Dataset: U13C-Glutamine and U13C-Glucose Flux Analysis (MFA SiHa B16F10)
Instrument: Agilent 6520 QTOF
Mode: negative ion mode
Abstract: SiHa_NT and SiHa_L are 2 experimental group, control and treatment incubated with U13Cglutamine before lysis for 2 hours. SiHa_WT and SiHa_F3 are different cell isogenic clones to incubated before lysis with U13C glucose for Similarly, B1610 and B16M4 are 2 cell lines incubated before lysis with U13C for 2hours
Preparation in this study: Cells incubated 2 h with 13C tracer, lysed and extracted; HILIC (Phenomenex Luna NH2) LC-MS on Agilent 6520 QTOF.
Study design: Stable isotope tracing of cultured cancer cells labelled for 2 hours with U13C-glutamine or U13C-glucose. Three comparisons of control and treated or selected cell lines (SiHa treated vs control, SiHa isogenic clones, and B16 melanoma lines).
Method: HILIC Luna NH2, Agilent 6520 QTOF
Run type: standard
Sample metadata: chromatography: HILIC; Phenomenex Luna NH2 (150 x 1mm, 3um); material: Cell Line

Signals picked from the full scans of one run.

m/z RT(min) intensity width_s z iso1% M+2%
554.773 16.14 3.7e3 117 - - -
422.992 16.16 3.3e3 54 1 30 -
396.867 16.19 1.7e4 122 - - -
534.811 16.19 9.6e3 94 - - -
475.845 16.19 5.1e3 42 - - -
338.897 16.19 4.6e3 196 - - -
399.844 16.21 3.4e3 14 - - -
395.874 16.22 4.6e3 95 - - -
535.811 16.26 4.1e3 54 - - -
312.986 16.34 1.2e4 192 - - -
450.933 16.34 4.9e3 58 - - -
258.927 16.34 3.3e3 6 - - -
336.900 16.37 2.4e4 190 - - -
256.961 16.37 7.3e3 196 - - -
416.829 16.46 3.8e3 86 - - -
690.726 16.47 3.3e3 42 - - -
808.650 16.51 5.0e3 37 - - -
356.856 16.52 4.2e3 54 - - -
258.924 16.57 3.6e3 48 - - -
398.865 16.62 3.8e3 17 - - -
688.715 16.66 6.8e3 94 - - -
335.904 16.66 6.3e3 152 - - -
690.722 16.76 3.5e3 20 - - -
258.923 16.86 3.5e3 5 - - -
340.878 16.89 3.1e3 145 - - -
535.810 16.99 3.8e3 78 - - -
398.864 17.06 4.2e3 138 - - -
235.923 17.06 3.1e3 117 - - -
390.966 17.07 1.1e4 167 - - -
316.928 17.11 6.6e3 202 - - -
430.837 17.14 1.2e5 128 - - -
490.804 17.14 1.0e5 202 1 36 32
274.882 17.14 6.4e4 196 - - -
311.902 17.14 3.7e4 196 - - -
475.843 17.14 5.3e3 155 - - -
258.926 17.14 4.1e3 17 - - -
253.022 17.14 3.3e3 78 1 25 -
292.893 17.16 4.6e5 122 - - -
370.870 17.16 2.7e5 122 1 24 22
352.860 17.16 2.0e5 128 1 25 22
